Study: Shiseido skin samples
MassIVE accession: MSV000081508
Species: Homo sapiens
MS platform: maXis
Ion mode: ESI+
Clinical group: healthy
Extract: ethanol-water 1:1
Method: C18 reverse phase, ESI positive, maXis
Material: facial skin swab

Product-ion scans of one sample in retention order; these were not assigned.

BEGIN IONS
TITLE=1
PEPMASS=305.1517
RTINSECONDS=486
115.0736 586
118.9670 999
162.9180 951
175.8613 365
178.1033 923
243.8825 538
250.0259 682
261.9057 519
264.8848 500
265.9009 624
END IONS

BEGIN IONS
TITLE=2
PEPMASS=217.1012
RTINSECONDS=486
194.9660 101
217.1025 999
END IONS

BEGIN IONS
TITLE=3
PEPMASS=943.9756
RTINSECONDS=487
123.1213 83
140.0704 100
167.0736 128
195.1250 146
223.0575 90
309.2838 128
422.3434 127
455.2599 95
457.9060 77
470.3677 77
510.7107 55
525.2717 117
544.6388 77
546.6308 67
574.7238 33
587.3405 59
630.9968 24
631.3575 52
637.4675 96
662.7241 63
664.3488 95
685.9191 52
687.5712 92
765.7639 72
768.4585 106
774.5651 27
823.5268 87
896.4528 110
910.6260 64
911.2122 115
912.1378 104
925.4565 61
941.6170 81
943.9866 999
END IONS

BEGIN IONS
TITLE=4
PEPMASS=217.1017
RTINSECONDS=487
133.9255 147
192.9615 154
217.1054 999
END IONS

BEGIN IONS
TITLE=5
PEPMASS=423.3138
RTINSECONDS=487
217.0307 557
233.1143 442
237.1273 601
240.9124 849
256.2986 999
272.9481 495
308.9084 486
323.1514 424
344.8080 159
END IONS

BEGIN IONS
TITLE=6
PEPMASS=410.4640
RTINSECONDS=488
201.9067 316
203.0486 329
206.1951 544
214.2540 455
228.2658 999
229.2695 487
242.2583 430
244.2842 373
253.8334 569
325.1674 500
327.1728 101
END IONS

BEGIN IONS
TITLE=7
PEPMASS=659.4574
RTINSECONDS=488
181.0785 378
184.8907 884
244.8401 343
254.1388 999
309.2795 238
313.3062 407
329.2371 373
335.2912 253
375.2025 209
376.8828 278
404.1584 303
466.9591 462
511.8175 288
555.1687 253
560.3871 234
595.8408 238
613.0162 532
618.7220 348
622.4785 313
625.9348 437
639.4671 303
650.8518 258
657.4631 492
657.5107 308
END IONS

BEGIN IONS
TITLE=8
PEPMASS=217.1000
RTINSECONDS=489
150.9957 155
217.1040 999
END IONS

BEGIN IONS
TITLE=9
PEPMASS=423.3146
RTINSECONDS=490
116.9687 526
151.0390 494
153.0488 242
176.0122 557
187.1422 357
191.0153 326
203.1798 542
207.0148 310
222.0771 463
256.2293 542
348.0080 347
395.2251 999
418.2404 300
END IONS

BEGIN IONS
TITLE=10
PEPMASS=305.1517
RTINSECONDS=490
204.8908 44
216.8990 71
243.8834 69
245.0284 63
265.8792 74
283.8921 24
285.2797 61
285.3083 93
288.2873 70
305.1525 999
END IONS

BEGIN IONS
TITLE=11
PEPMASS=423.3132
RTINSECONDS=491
77.9306 132
95.0912 409
140.9017 597
190.9998 437
239.8952 611
247.0906 361
271.0952 354
321.9527 194
334.8055 354
359.2188 999
377.2235 757
377.3691 132
378.2217 874
383.2931 375
395.2542 507
396.2365 944
400.2253 507
408.3875 264
420.2354 416
421.3173 375
END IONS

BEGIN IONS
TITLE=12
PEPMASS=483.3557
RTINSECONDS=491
109.1011 529
199.0697 495
323.8637 871
326.9864 589
370.8335 461
379.2144 529
381.3321 128
389.3889 487
412.7843 350
419.2295 171
423.3406 512
448.7077 913
464.7226 222
468.0030 282
468.0324 401
468.6606 299
468.6885 350
481.2606 504
481.3601 999
END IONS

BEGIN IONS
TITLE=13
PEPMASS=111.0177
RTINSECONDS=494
88.9973 610
97.0080 999
97.9532 691
98.9599 784
100.0125 838
100.9587 375
101.1071 174
101.9902 268
106.0144 650
107.0121 603
109.0180 798
109.0453 369
END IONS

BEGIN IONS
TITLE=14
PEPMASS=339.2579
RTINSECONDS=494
294.8858 130
322.7945 104
337.0895 77
339.2629 999
END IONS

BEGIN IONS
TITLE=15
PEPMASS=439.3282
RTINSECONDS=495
107.0860 731
179.1422 657
211.0782 639
300.9534 916
332.1117 999
345.0526 166
358.7729 509
381.2716 592
402.8031 888
411.1148 435
END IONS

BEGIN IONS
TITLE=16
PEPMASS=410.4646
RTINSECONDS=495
173.1315 99
185.0381 73
230.2707 92
238.7751 22
242.2821 180
264.2736 76
273.2486 62
344.8215 51
362.8702 51
364.3052 31
365.0820 53
384.7926 83
387.1593 83
387.2337 62
408.2878 75
410.4698 999
END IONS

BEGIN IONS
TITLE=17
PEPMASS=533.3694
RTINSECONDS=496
195.1038 999
199.1591 592
229.1540 116
247.2419 471
254.8701 391
286.0566 365
332.8281 407
339.2865 481
344.7837 190
365.8353 412
371.3076 317
396.9632 534
416.8698 455
424.7328 476
427.3425 159
465.3673 544
489.7562 444
531.3292 449
531.3818 328
END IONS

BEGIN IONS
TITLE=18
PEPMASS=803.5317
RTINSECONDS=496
171.1395 527
177.1063 485
184.0773 604
199.1708 383
226.9486 712
252.8308 443
255.2282 389
309.2791 610
333.1825 311
431.2670 227
481.2573 371
494.9427 443
525.2924 317
558.4899 209
603.3521 287
604.3837 323
631.3934 401
632.3708 610
633.3826 305
675.9716 598
687.5177 467
688.8552 257
705.4824 999
731.5231 341
743.5763 275
759.4937 335
759.5760 497
773.4974 437
775.5128 215
793.9194 239
794.5416 377
800.5577 389
800.6086 383
800.7100 562
801.5330 275
801.6053 581
END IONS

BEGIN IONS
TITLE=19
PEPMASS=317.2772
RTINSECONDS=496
137.9936 75
138.1360 445
199.0137 299
203.1811 268
217.1865 291
229.1906 283
251.0721 441
259.2604 283
291.9407 71
299.2730 999
300.2769 291
301.2810 197
END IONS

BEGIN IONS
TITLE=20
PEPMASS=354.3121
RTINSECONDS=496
85.0673 918
117.9564 999
131.0867 801
160.1385 941
216.9235 813
322.9940 650
331.3003 685
331.3348 616
331.9440 697
333.3181 894
336.3186 987
352.3512 627
END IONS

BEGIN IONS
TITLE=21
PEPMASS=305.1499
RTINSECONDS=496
163.9002 988
182.8908 999
194.8713 859
194.9025 752
238.8976 741
256.8656 891
267.0690 966
270.9182 440
281.8927 451
303.1338 193
END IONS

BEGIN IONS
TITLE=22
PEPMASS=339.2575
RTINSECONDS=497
136.0870 405
190.0479 952
235.7299 179
302.8008 584
321.2036 999
337.1026 679
337.1660 565
END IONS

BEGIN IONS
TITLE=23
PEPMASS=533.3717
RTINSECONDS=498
86.1010 686
173.1149 691
195.0958 999
213.0747 362
246.9559 583
249.1502 427
294.0969 637
299.0566 254
303.0732 248
338.3162 394
341.0785 405
345.7598 351
351.7016 556
362.7881 281
411.9395 113
451.0692 362
451.7308 270
455.3687 670
471.8219 367
486.7107 184
500.3108 427
530.3967 324
531.0627 373
531.2221 410
531.4715 189
END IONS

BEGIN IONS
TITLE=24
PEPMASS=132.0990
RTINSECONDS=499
86.0982 999
111.0197 208
115.9645 176
116.9924 453
117.9563 338
120.0203 291
132.1016 962
END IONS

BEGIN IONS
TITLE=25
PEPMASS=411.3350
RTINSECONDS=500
80.9470 422
171.0053 999
214.2511 562
229.2916 355
301.1378 607
392.2434 466
394.7366 733
405.9710 207
409.3324 599
END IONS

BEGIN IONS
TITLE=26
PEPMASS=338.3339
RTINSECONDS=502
95.0860 140
97.0982 603
109.1042 247
114.0889 170
121.0991 135
123.1165 323
125.0981 115
126.0996 94
139.1111 114
139.1425 92
140.1105 95
141.1612 149
142.1250 197
167.1440 120
170.1523 99
177.1643 108
184.1698 210
195.1691 107
212.1993 147
218.9375 108
226.2150 187
227.2151 139
240.2351 108
250.8979 94
254.2493 160
261.2609 117
267.2870 98
268.2612 92
269.2653 158
296.3258 133
303.3051 333
321.3103 999
322.3159 182
322.3383 121
322.7853 107
336.1787 108
END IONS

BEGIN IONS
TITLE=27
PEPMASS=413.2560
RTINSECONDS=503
117.0964 250
130.0486 181
157.1023 228
189.0113 239
221.8905 151
262.8241 184
268.1632 123
282.0274 49
286.9496 275
301.1455 129
315.1449 107
411.3755 74
411.4785 999
END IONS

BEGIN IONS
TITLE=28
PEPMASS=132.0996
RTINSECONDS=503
86.0962 296
86.1078 155
100.0538 192
111.0233 64
132.1016 999
END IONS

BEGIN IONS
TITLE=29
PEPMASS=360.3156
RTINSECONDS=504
190.8966 999
213.9823 789
226.9531 475
297.0362 370
302.8860 838
END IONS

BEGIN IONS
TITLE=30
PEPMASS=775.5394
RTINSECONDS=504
115.0957 588
149.0566 436
159.1433 538
171.1416 480
217.9463 462
226.1576 436
235.1512 493
284.8042 297
297.2753 664
368.7720 82
381.0446 240
383.7630 297
409.0203 398
446.7621 424
457.2928 417
476.3645 430
591.7051 379
619.3950 354
619.6803 76
631.4323 480
635.4642 215
660.3942 234
718.4959 120
719.3893 158
720.4918 202
728.7403 360
731.4807 392
735.6719 177
759.4970 563
762.6784 253
765.6148 145
772.6148 664
772.9897 322
773.5233 702
773.5969 999
END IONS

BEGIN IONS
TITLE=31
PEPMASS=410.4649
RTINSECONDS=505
179.0835 116
210.9842 94
214.2519 65
233.0710 89
239.2418 124
239.9001 62
363.3157 23
395.3681 96
410.4676 999
END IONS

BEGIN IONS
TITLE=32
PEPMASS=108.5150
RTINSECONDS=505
97.5100 923
98.0141 999
END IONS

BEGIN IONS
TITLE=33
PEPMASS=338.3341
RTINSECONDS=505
97.1044 892
121.1019 455
135.1176 689
160.9627 518
223.1437 430
223.1965 474
242.8428 443
256.2611 291
268.2653 525
303.3030 999
321.3091 670
END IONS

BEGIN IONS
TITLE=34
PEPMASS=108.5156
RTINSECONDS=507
108.0780 999
END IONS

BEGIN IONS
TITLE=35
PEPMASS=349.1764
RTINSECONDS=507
286.8129 999
347.3301 967
END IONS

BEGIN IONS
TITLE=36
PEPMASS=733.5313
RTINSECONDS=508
171.1420 107
195.8082 45
253.2467 70
276.0879 45
313.1989 89
370.7394 66
371.2351 86
373.1812 106
393.2042 103
425.2767 41
430.2821 143
436.2610 103
465.3315 71
484.7393 113
533.3136 161
565.6582 94
567.9844 58
578.6332 113
591.5286 53
605.5976 45
621.4166 75
624.6696 53
625.7048 64
678.5681 59
680.6085 77
683.4556 32
688.6865 57
714.5726 44
716.6179 70
718.5313 57
723.9688 71
730.5413 50
731.5362 499
733.5395 999
END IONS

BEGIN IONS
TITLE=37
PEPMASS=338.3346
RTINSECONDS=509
123.1152 410
163.1458 249
171.0681 241
270.9282 70
287.2960 66
311.1069 194
318.1519 234
338.3385 999
END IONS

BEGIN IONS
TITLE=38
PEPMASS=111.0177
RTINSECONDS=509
79.0177 716
97.0093 606
98.0093 149
99.8622 629
100.0148 999
END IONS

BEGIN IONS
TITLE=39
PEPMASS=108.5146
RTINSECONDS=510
100.5401 736
100.5892 999
102.1699 552
END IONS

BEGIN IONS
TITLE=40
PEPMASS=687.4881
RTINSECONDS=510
156.1876 345
158.1427 964
158.9644 292
162.9085 751
172.1410 593
185.1487 885
193.1260 575
260.8564 610
284.8155 725
289.9504 610
423.8017 469
429.3009 938
452.7172 301
460.9579 787
506.3456 469
517.7446 354
519.7997 593
550.6528 398
554.3816 628
574.5699 504
575.7902 301
583.3846 929
588.4638 371
599.4020 380
608.3691 716
611.3257 292
632.3567 840
648.4707 407
650.5009 513
655.9493 566
662.5375 486
670.5046 504
671.3241 442
684.5549 513
685.4653 442
685.5205 999
END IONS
